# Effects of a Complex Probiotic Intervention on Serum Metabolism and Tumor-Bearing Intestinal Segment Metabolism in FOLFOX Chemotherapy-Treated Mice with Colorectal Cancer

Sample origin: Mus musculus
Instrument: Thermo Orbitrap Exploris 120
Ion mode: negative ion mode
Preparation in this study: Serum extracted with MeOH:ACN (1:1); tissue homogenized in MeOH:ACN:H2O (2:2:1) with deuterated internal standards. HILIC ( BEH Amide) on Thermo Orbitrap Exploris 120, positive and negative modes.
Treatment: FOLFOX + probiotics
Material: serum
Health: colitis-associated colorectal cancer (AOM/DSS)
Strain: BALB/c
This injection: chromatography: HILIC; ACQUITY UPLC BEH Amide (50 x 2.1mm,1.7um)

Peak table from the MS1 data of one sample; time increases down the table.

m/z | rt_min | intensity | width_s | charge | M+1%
118.942 | 4.13 | 3.1e5 | 3 | - | -
232.882 | 4.13 | 2.9e5 | 3 | - | -
179.882 | 4.13 | 2.8e5 | 4 | - | -
103.040 | 4.13 | 2.5e5 | 6 | - | -
198.918 | 4.13 | 2.5e5 | 3 | - | -
276.875 | 4.13 | 2.4e5 | 3 | - | -
73.029 | 4.13 | 2.1e5 | 5 | - | -
238.879 | 4.13 | 2.0e5 | 3 | - | -
434.825 | 4.13 | 1.8e5 | 3 | - | -
396.824 | 4.13 | 1.8e5 | 3 | - | -
116.071 | 4.13 | 1.8e5 | 6 | - | -
218.904 | 4.13 | 1.7e5 | 4 | - | -
198.927 | 4.13 | 1.6e5 | 3 | - | -
330.839 | 4.13 | 1.6e5 | 3 | - | -
178.912 | 4.13 | 1.5e5 | 3 | - | -
256.889 | 4.13 | 1.4e5 | 3 | - | -
88.040 | 4.13 | 1.4e5 | 5 | - | -
338.853 | 4.13 | 1.1e5 | 4 | - | -
255.892 | 4.13 | 9.1e4 | 3 | - | -
260.838 | 4.13 | 8.5e4 | 3 | - | -
197.921 | 4.13 | 7.7e4 | 3 | - | -
113.024 | 4.13 | 6.9e4 | 8 | - | -
102.056 | 4.13 | 6.9e4 | 6 | - | -
162.048 | 4.13 | 6.8e4 | 8 | - | -
178.963 | 4.13 | 6.6e4 | 6 | - | -
143.034 | 4.13 | 6.4e4 | 11 | - | -
294.887 | 4.13 | 6.1e4 | 3 | - | -
125.900 | 4.13 | 6.0e4 | 7 | - | -
111.020 | 4.13 | 5.8e4 | 7 | - | -
171.102 | 4.13 | 5.1e4 | 8 | - | -
90.009 | 4.13 | 4.7e4 | 8 | - | -
71.014 | 4.13 | 4.6e4 | 6 | - | -
142.051 | 4.13 | 4.3e4 | 9 | - | -
117.055 | 4.13 | 3.7e4 | 7 | - | -
160.061 | 4.13 | 3.4e4 | 8 | - | -
199.170 | 4.13 | 3.3e4 | 5 | - | -
134.915 | 4.13 | 3.2e4 | 4 | - | -
133.106 | 4.13 | 2.7e4 | 11 | - | -
272.903 | 4.13 | 2.6e4 | 3 | - | -
157.087 | 4.13 | 2.5e4 | 9 | - | -
74.024 | 4.13 | 2.4e4 | 5 | - | -
418.324 | 4.13 | 2.3e4 | 12 | - | -
89.024 | 4.14 | 1.8e6 | 5 | 1 | 4
141.016 | 4.14 | 1.6e6 | 10 | - | -
456.807 | 4.14 | 7.3e5 | 4 | 1 | 5
472.781 | 4.14 | 4.7e5 | 4 | - | -
576.756 | 4.14 | 3.0e5 | 4 | - | -
284.267 | 4.14 | 3.0e5 | 15 | 1 | 17
352.831 | 4.14 | 2.7e5 | 4 | - | -
592.730 | 4.14 | 2.3e5 | 5 | - | -
219.175 | 4.14 | 1.7e5 | 12 | - | -
570.745 | 4.14 | 1.0e5 | 3 | - | -
474.777 | 4.14 | 1.0e5 | 4 | - | -
94.980 | 4.14 | 9.8e4 | 7 | - | -
269.248 | 4.14 | 9.1e4 | 14 | - | -
261.835 | 4.14 | 8.3e4 | 3 | - | -
608.703 | 4.14 | 8.2e4 | 3 | - | -
488.755 | 4.14 | 7.2e4 | 5 | - | -
112.985 | 4.14 | 7.1e4 | 9 | - | -
690.691 | 4.14 | 7.0e4 | 3 | - | -
114.056 | 4.14 | 6.5e4 | 9 | - | -
147.946 | 4.14 | 5.8e4 | 9 | - | -
728.652 | 4.14 | 5.1e4 | 4 | - | -
354.828 | 4.14 | 4.9e4 | 4 | - | -
256.960 | 4.14 | 4.6e4 | 7 | - | -
283.255 | 4.14 | 4.3e4 | 12 | - | -
75.008 | 4.14 | 3.9e4 | 6 | - | -
129.055 | 4.14 | 3.8e4 | 7 | - | -
414.835 | 4.14 | 3.0e4 | 4 | - | -
99.008 | 4.14 | 2.8e4 | 8 | - | -
297.279 | 4.14 | 2.6e4 | 8 | - | -
223.027 | 4.14 | 2.5e4 | 8 | - | -
95.952 | 4.14 | 2.4e4 | 5 | - | -
110.024 | 4.14 | 2.4e4 | 8 | - | -
130.050 | 4.14 | 2.4e4 | 10 | - | -
271.227 | 4.14 | 2.3e4 | 10 | - | -
143.107 | 4.14 | 2.2e4 | 10 | - | -
307.263 | 4.14 | 2.0e4 | 13 | - | -
111.000 | 4.14 | 1.8e4 | 9 | - | -
274.103 | 4.16 | 8.1e5 | 4 | 1 | 9
196.885 | 4.16 | 3.5e5 | 5 | - | -
158.993 | 4.16 | 2.7e5 | 7 | - | -
712.678 | 4.16 | 1.4e5 | 5 | - | -
696.704 | 4.16 | 1.2e5 | 3 | - | -
128.035 | 4.16 | 6.7e4 | 8 | - | -
816.653 | 4.16 | 6.4e4 | 4 | - | -
251.866 | 4.16 | 6.2e4 | 5 | - | -
197.884 | 4.16 | 4.0e4 | 4 | - | -
105.989 | 4.16 | 3.2e4 | 12 | - | -
149.046 | 4.16 | 3.1e4 | 10 | - | -
488.162 | 4.16 | 2.4e4 | 4 | - | -
330.891 | 4.17 | 6.4e5 | 3 | 1 | 13
254.910 | 4.17 | 6.1e5 | 3 | - | -
253.913 | 4.17 | 5.6e5 | 3 | 1 | 17
270.924 | 4.17 | 5.2e5 | 3 | - | -
348.902 | 4.17 | 3.1e5 | 3 | - | -
310.854 | 4.17 | 2.3e5 | 3 | - | -
372.071 | 4.17 | 1.5e5 | 4 | - | -
408.868 | 4.17 | 1.4e5 | 2 | - | -
240.870 | 4.17 | 1.4e5 | 3 | - | -
260.872 | 4.17 | 1.4e5 | 8 | - | -
207.014 | 4.17 | 1.3e5 | 7 | - | -
308.854 | 4.17 | 1.3e5 | 3 | - | -
392.922 | 4.17 | 1.1e5 | 3 | - | -
298.915 | 4.17 | 1.0e5 | 3 | - | -
390.857 | 4.17 | 8.9e4 | 2 | - | -
314.946 | 4.17 | 6.9e4 | 4 | - | -
116.982 | 4.17 | 5.6e4 | 6 | - | -
391.926 | 4.17 | 4.9e4 | 3 | - | -
418.777 | 4.17 | 4.2e4 | 3 | - | -
313.949 | 4.17 | 4.0e4 | 3 | - | -
256.093 | 4.17 | 4.0e4 | 4 | - | -
138.970 | 4.17 | 4.0e4 | 6 | - | -
233.077 | 4.17 | 3.6e4 | 5 | - | -
303.130 | 4.17 | 3.4e4 | 5 | - | -
416.035 | 4.17 | 3.2e4 | 3 | - | -
325.183 | 4.17 | 2.2e4 | 5 | - | -
116.035 | 4.17 | 1.9e4 | 5 | - | -
133.014 | 4.18 | 1.9e6 | 8 | 1 | 4
287.952 | 4.18 | 1.7e6 | 4 | - | -
88.988 | 4.18 | 1.6e6 | 6 | 1 | 2
366.926 | 4.18 | 1.4e6 | 4 | 1 | 17
210.972 | 4.18 | 8.7e5 | 19 | - | -
289.948 | 4.18 | 7.9e5 | 4 | 1 | 11
348.915 | 4.18 | 7.6e5 | 3 | 1 | 18
330.996 | 4.18 | 7.0e5 | 4 | 1 | 13
269.942 | 4.18 | 6.8e5 | 3 | - | -
272.882 | 4.18 | 5.7e5 | 4 | - | -
101.024 | 4.18 | 5.1e5 | 5 | - | -
290.945 | 4.18 | 4.5e5 | 4 | - | -
314.964 | 4.18 | 3.6e5 | 4 | - | -
198.953 | 4.18 | 3.5e5 | 4 | - | -
312.855 | 4.18 | 3.4e5 | 4 | - | -
312.985 | 4.18 | 3.3e5 | 3 | 1 | 13
365.930 | 4.18 | 3.3e5 | 4 | - | -
271.938 | 4.18 | 2.8e5 | 3 | - | -
209.975 | 4.18 | 2.3e5 | 14 | - | -
309.855 | 4.18 | 2.1e5 | 3 | - | -
390.832 | 4.18 | 2.0e5 | 3 | - | -
329.999 | 4.18 | 1.9e5 | 4 | - | -
306.856 | 4.18 | 1.9e5 | 3 | - | -
372.970 | 4.18 | 1.8e5 | 3 | - | -
444.903 | 4.18 | 1.8e5 | 4 | 1 | 23
177.003 | 4.18 | 1.8e5 | 4 | - | -
135.029 | 4.18 | 1.8e5 | 4 | - | -
347.919 | 4.18 | 1.8e5 | 3 | - | -
272.935 | 4.18 | 1.6e5 | 3 | - | -
408.973 | 4.18 | 1.6e5 | 4 | 1 | 21
311.855 | 4.18 | 1.5e5 | 3 | - | -
115.003 | 4.18 | 1.5e5 | 10 | - | -
273.882 | 4.18 | 1.5e5 | 3 | - | -
220.939 | 4.18 | 1.4e5 | 6 | - | -
236.987 | 4.18 | 1.4e5 | 5 | - | -
235.008 | 4.18 | 1.4e5 | 9 | - | -
387.832 | 4.18 | 1.3e5 | 3 | - | -
470.900 | 4.18 | 1.3e5 | 3 | - | -
192.961 | 4.18 | 1.2e5 | 4 | - | -
388.831 | 4.18 | 1.2e5 | 3 | - | -
384.833 | 4.18 | 1.2e5 | 2 | - | -
200.944 | 4.18 | 1.1e5 | 12 | - | -
238.869 | 4.18 | 1.0e5 | 3 | - | -
426.894 | 4.18 | 1.0e5 | 3 | - | -
197.957 | 4.18 | 1.0e5 | 4 | - | -
237.870 | 4.18 | 1.0e5 | 3 | - | -
234.871 | 4.18 | 9.6e4 | 3 | - | -
294.992 | 4.18 | 9.3e4 | 3 | - | -
283.067 | 4.18 | 9.3e4 | 3 | - | -
166.014 | 4.18 | 9.0e4 | 11 | - | -
276.847 | 4.18 | 8.9e4 | 4 | - | -
313.968 | 4.18 | 8.6e4 | 3 | - | -
386.831 | 4.18 | 8.4e4 | 2 | - | -
389.832 | 4.18 | 8.1e4 | 2 | - | -
311.989 | 4.18 | 7.9e4 | 3 | - | -
392.834 | 4.18 | 7.2e4 | 3 | - | -
390.962 | 4.18 | 6.4e4 | 3 | - | -
208.937 | 4.18 | 6.0e4 | 5 | - | -
239.870 | 4.18 | 5.9e4 | 3 | - | -
236.870 | 4.18 | 5.7e4 | 3 | - | -
171.910 | 4.18 | 5.6e4 | 14 | - | -
350.858 | 4.18 | 5.6e4 | 2 | - | -
216.964 | 4.18 | 5.5e4 | 3 | - | -
360.952 | 4.18 | 5.5e4 | 2 | - | -
242.872 | 4.18 | 5.5e4 | 4 | - | -
342.875 | 4.18 | 5.1e4 | 5 | - | -
181.937 | 4.18 | 5.0e4 | 5 | - | -
199.953 | 4.18 | 4.7e4 | 4 | - | -
296.085 | 4.18 | 4.6e4 | 5 | - | -
274.879 | 4.18 | 4.1e4 | 3 | - | -
434.969 | 4.18 | 4.1e4 | 3 | - | -
443.907 | 4.18 | 4.1e4 | 3 | - | -
212.969 | 4.18 | 3.8e4 | 7 | - | -
235.991 | 4.18 | 3.5e4 | 3 | - | -
378.963 | 4.18 | 3.5e4 | 3 | - | -
153.991 | 4.18 | 3.5e4 | 4 | - | -
407.977 | 4.18 | 3.4e4 | 3 | - | -
234.012 | 4.18 | 3.3e4 | 10 | - | -
191.965 | 4.18 | 3.0e4 | 3 | - | -
84.951 | 4.18 | 3.0e4 | 3 | - | -
402.804 | 4.18 | 2.7e4 | 4 | - | -
200.950 | 4.18 | 2.4e4 | 5 | - | -
148.954 | 4.18 | 2.3e4 | 4 | - | -
258.920 | 4.18 | 2.1e4 | 5 | - | -
282.975 | 4.19 | 3.6e5 | 8 | - | -
281.978 | 4.19 | 8.5e4 | 8 | - | -
132.030 | 4.19 | 8.2e4 | 18 | - | -
282.948 | 4.19 | 7.3e4 | 9 | - | -
261.001 | 4.19 | 6.7e4 | 5 | - | -
315.964 | 4.19 | 4.5e4 | 4 | - | -
211.971 | 4.19 | 4.2e4 | 10 | - | -
283.974 | 4.19 | 4.0e4 | 6 | - | -
395.063 | 4.19 | 2.8e4 | 6 | - | -
264.949 | 4.19 | 2.4e4 | 6 | - | -
285.922 | 4.19 | 1.9e4 | 10 | - | -
225.007 | 4.21 | 2.7e5 | 3 | - | -
243.895 | 4.21 | 3.7e4 | 10 | - | -
263.952 | 4.21 | 2.4e4 | 9 | - | -
111.008 | 4.22 | 5.1e5 | 6 | 1 | 6
85.029 | 4.22 | 4.7e5 | 5 | 1 | 5
262.953 | 4.22 | 2.6e5 | 9 | - | -
171.006 | 4.22 | 2.0e5 | 9 | - | -
317.098 | 4.22 | 9.3e4 | 2 | - | -
187.024 | 4.22 | 2.6e4 | 6 | - | -
364.950 | 4.22 | 2.6e4 | 9 | - | -
131.998 | 4.22 | 1.9e4 | 13 | - | -
212.980 | 4.23 | 3.5e5 | 3 | - | -
285.072 | 4.23 | 2.7e5 | 2 | - | -
200.965 | 4.23 | 1.3e5 | 10 | - | -
260.088 | 4.23 | 2.6e4 | 4 | - | -
303.083 | 4.25 | 4.1e5 | 2 | - | -
686.785 | 4.25 | 7.4e4 | 2 | 2 | 75
101.024 | 4.26 | 4.2e5 | 13 | - | -
173.965 | 4.26 | 1.2e5 | 35 | - | -
210.991 | 4.26 | 4.8e4 | 2 | - | -
246.980 | 4.26 | 3.0e4 | 29 | - | -
138.980 | 4.26 | 2.9e4 | 11 | - | -
230.039 | 4.26 | 2.5e4 | 25 | - | -
289.067 | 4.27 | 3.0e4 | 3 | - | -
300.048 | 4.27 | 1.9e4 | 10 | - | -
189.040 | 4.29 | 2.5e4 | 5 | - | -
181.009 | 4.29 | 2.3e4 | 41 | - | -
209.008 | 4.29 | 2.0e4 | 3 | - | -
133.014 | 4.30 | 1.3e6 | 8 | - | -
595.770 | 4.30 | 2.3e5 | 4 | 2 | 56
229.010 | 4.30 | 2.8e4 | 3 | - | -
192.972 | 4.30 | 1.9e4 | 31 | - | -
175.024 | 4.31 | 2.7e5 | 5 | 1 | 6
157.014 | 4.31 | 3.4e4 | 3 | - | -
467.090 | 4.34 | 2.2e4 | 5 | - | -
831.352 | 4.38 | 2.2e4 | 4 | - | -
794.823 | 4.40 | 2.7e5 | 3 | 2 | 79
616.192 | 4.40 | 5.9e4 | 3 | 2 | 60
805.813 | 4.40 | 2.3e4 | 2 | - | -
575.749 | 4.41 | 3.1e4 | 5 | 2 | 80
275.088 | 4.42 | 2.6e4 | 5 | - | -
673.281 | 4.44 | 1.1e5 | 2 | 2 | 69
695.791 | 4.44 | 4.7e4 | 2 | - | -
426.960 | 4.44 | 2.0e4 | 33 | - | -
88.988 | 4.45 | 4.7e5 | 6 | - | -
710.814 | 4.45 | 3.3e5 | 4 | 2 | 70
158.993 | 4.45 | 1.7e5 | 4 | - | -
660.291 | 4.45 | 1.7e5 | 4 | 2 | 79
403.146 | 4.48 | 4.0e4 | 3 | - | -
494.682 | 4.49 | 3.5e4 | 6 | 2 | 44
688.286 | 4.49 | 2.9e4 | 5 | 2 | 56
781.317 | 4.52 | 9.0e5 | 4 | 2 | 75
174.988 | 4.52 | 2.2e5 | 16 | - | -
792.307 | 4.52 | 6.8e4 | 3 | - | -
520.543 | 4.53 | 5.9e4 | 3 | 3 | 88
817.842 | 4.53 | 3.1e4 | 3 | 2 | 56
381.008 | 4.53 | 2.3e4 | 40 | - | -
803.829 | 4.54 | 2.6e5 | 3 | 2 | 76
696.785 | 4.54 | 7.0e4 | 3 | 2 | 58
223.019 | 4.54 | 2.5e4 | 40 | - | -
305.022 | 4.54 | 2.3e4 | 41 | - | -
789.366 | 4.54 | 2.3e4 | 4 | - | -
345.015 | 4.54 | 2.2e4 | 33 | - | -
463.010 | 4.54 | 1.9e4 | 25 | - | -
182.031 | 4.54 | 1.9e4 | 29 | - | -
829.842 | 4.56 | 3.5e5 | 4 | 2 | 72
103.040 | 4.56 | 1.9e5 | 46 | - | -
837.828 | 4.56 | 1.3e5 | 4 | 2 | 80
840.832 | 4.56 | 1.3e5 | 4 | 2 | 90
91.040 | 4.56 | 1.2e5 | 4 | - | -
147.029 | 4.56 | 9.6e4 | 46 | - | -
789.828 | 4.56 | 6.1e4 | 2 | - | -
101.981 | 4.56 | 5.8e4 | 35 | - | -
91.095 | 4.56 | 5.3e4 | 4 | - | -
851.823 | 4.56 | 5.0e4 | 3 | 2 | 103
178.983 | 4.56 | 4.4e4 | 17 | - | -
867.838 | 4.56 | 4.0e4 | 3 | 2 | 74
878.830 | 4.56 | 3.7e4 | 4 | 2 | 76
859.811 | 4.56 | 3.6e4 | 4 | 2 | 98
299.005 | 4.56 | 3.6e4 | 38 | - | -
122.024 | 4.56 | 3.5e4 | 23 | - | -
115.040 | 4.56 | 3.4e4 | 14 | - | -
112.040 | 4.56 | 3.3e4 | 23 | - | -
274.975 | 4.56 | 2.8e4 | 36 | - | -
344.957 | 4.56 | 2.6e4 | 36 | - | -
890.320 | 4.56 | 2.5e4 | 4 | - | -
900.808 | 4.56 | 2.3e4 | 3 | - | -
868.409 | 4.56 | 2.3e4 | 4 | 2 | 75
387.025 | 4.56 | 2.1e4 | 36 | - | -
177.040 | 4.56 | 2.0e4 | 29 | - | -
133.014 | 4.57 | 1.7e6 | 18 | - | -
88.988 | 4.57 | 1.2e6 | 5 | 1 | 3
768.327 | 4.57 | 1.1e6 | 4 | 2 | 79
141.016 | 4.57 | 9.7e5 | 6 | - | -
101.024 | 4.57 | 7.7e5 | 6 | 1 | 5
545.565 | 4.57 | 2.3e5 | 4 | 3 | 95
117.019 | 4.57 | 1.9e5 | 15 | - | -
196.994 | 4.57 | 1.3e5 | 55 | - | -
787.316 | 4.57 | 9.0e4 | 5 | 2 | 73
779.318 | 4.57 | 8.6e4 | 4 | 2 | 74
511.882 | 4.57 | 6.6e4 | 4 | 3 | 74
848.819 | 4.57 | 6.5e4 | 5 | 2 | 118
236.987 | 4.57 | 5.6e4 | 8 | - | -
131.035 | 4.57 | 5.5e4 | 46 | - | -
113.024 | 4.57 | 5.5e4 | 27 | - | -
859.367 | 4.57 | 5.1e4 | 3 | 2 | 107
161.009 | 4.57 | 5.1e4 | 16 | - | -
259.022 | 4.57 | 4.5e4 | 9 | - | -
102.056 | 4.57 | 4.4e4 | 45 | - | -
373.042 | 4.57 | 4.3e4 | 12 | - | -
85.370 | 4.57 | 4.2e4 | 4 | - | -
90.027 | 4.57 | 3.9e4 | 44 | - | -
203.103 | 4.57 | 3.6e4 | 16 | - | -
85.426 | 4.57 | 3.1e4 | 4 | - | -
801.299 | 4.57 | 2.4e4 | 6 | - | -
796.323 | 4.58 | 1.7e5 | 5 | 2 | 85
163.024 | 4.58 | 3.3e4 | 21 | - | -
274.989 | 4.58 | 2.9e4 | 15 | - | -
181.014 | 4.58 | 2.9e4 | 42 | - | -
790.811 | 4.58 | 2.4e4 | 4 | - | -
798.797 | 4.58 | 1.9e4 | 3 | - | -
896.902 | 4.59 | 2.3e5 | 5 | 2 | 80
967.466 | 4.59 | 4.2e4 | 5 | - | -
807.814 | 4.59 | 2.3e4 | 3 | - | -
530.546 | 4.59 | 2.1e4 | 3 | 3 | 67
899.878 | 4.61 | 7.6e4 | 3 | - | -
846.379 | 4.61 | 3.7e4 | 5 | - | -
154.975 | 4.61 | 3.6e4 | 12 | - | -
1089.025 | 4.61 | 3.3e4 | 22 | - | -
162.030 | 4.61 | 3.0e4 | 49 | - | -
673.705 | 4.61 | 2.8e4 | 5 | 2 | 64
907.894 | 4.61 | 2.0e4 | 5 | - | -
176.044 | 4.61 | 1.9e4 | 30 | - | -
209.030 | 4.61 | 1.9e4 | 46 | - | -
88.988 | 4.62 | 1.0e6 | 11 | - | -
804.320 | 4.62 | 6.4e5 | 3 | 2 | 85
195.050 | 4.62 | 1.2e5 | 47 | - | -
815.310 | 4.62 | 8.8e4 | 5 | - | -
302.146 | 4.62 | 3.9e4 | 8 | - | -
870.717 | 4.62 | 3.9e4 | 5 | - | -
242.079 | 4.62 | 3.7e4 | 9 | - | -
170.991 | 4.62 | 1.9e4 | 36 | - | -
1088.650 | 4.63 | 4.4e4 | 16 | - | -
882.372 | 4.63 | 3.6e4 | 5 | - | -
870.920 | 4.63 | 3.2e4 | 5 | - | -
1088.401 | 4.63 | 2.2e4 | 19 | - | -
382.976 | 4.63 | 1.8e4 | 15 | - | -
305.000 | 4.65 | 4.4e4 | 14 | - | -
967.577 | 4.65 | 3.6e4 | 22 | 3 | 89
239.016 | 4.65 | 2.6e4 | 19 | - | -
308.854 | 4.65 | 2.1e4 | 16 | - | -
274.140 | 4.67 | 7.4e4 | 9 | - | -
1088.527 | 4.67 | 5.4e4 | 5 | - | -
205.035 | 4.67 | 5.3e4 | 22 | - | -
360.952 | 4.67 | 3.2e4 | 16 | - | -
340.930 | 4.68 | 1.1e5 | 18 | - | -
967.689 | 4.68 | 5.0e4 | 15 | - | -
1088.901 | 4.68 | 3.6e4 | 14 | - | -
418.906 | 4.68 | 3.3e4 | 19 | - | -
425.080 | 4.70 | 8.6e4 | 16 | 1 | 20
824.250 | 4.70 | 4.8e4 | 4 | 1 | 41
1088.776 | 4.70 | 4.1e4 | 17 | - | -
967.800 | 4.70 | 3.9e4 | 14 | - | -
967.246 | 4.71 | 2.0e4 | 11 | - | -
239.039 | 4.72 | 8.9e4 | 38 | - | -
870.819 | 4.72 | 2.1e4 | 18 | - | -
141.016 | 4.74 | 7.8e5 | 5 | - | -
154.062 | 4.74 | 2.8e5 | 46 | - | -
611.143 | 4.74 | 6.8e4 | 16 | 1 | 31
87.008 | 4.74 | 4.2e4 | 43 | - | -
960.967 | 4.74 | 3.4e4 | 4 | 2 | 92
236.064 | 4.74 | 3.2e4 | 26 | - | -
1089.153 | 4.74 | 3.1e4 | 17 | - | -
368.058 | 4.75 | 3.0e4 | 18 | - | -
968.023 | 4.75 | 2.7e4 | 14 | - | -
155.065 | 4.78 | 2.2e4 | 35 | - | -
305.068 | 4.78 | 2.2e4 | 15 | - | -
270.002 | 4.79 | 3.5e4 | 43 | - | -
191.031 | 4.80 | 4.2e4 | 27 | - | -
415.017 | 4.81 | 2.0e4 | 18 | - | -
78.959 | 4.81 | 1.9e4 | 32 | - | -
294.993 | 4.83 | 2.0e5 | 33 | - | -
191.029 | 4.83 | 3.9e4 | 16 | - | -
118.998 | 4.83 | 2.7e4 | 19 | - | -
191.004 | 4.83 | 1.9e4 | 24 | - | -
213.085 | 4.84 | 7.6e4 | 10 | - | -
371.973 | 4.84 | 2.3e4 | 16 | - | -
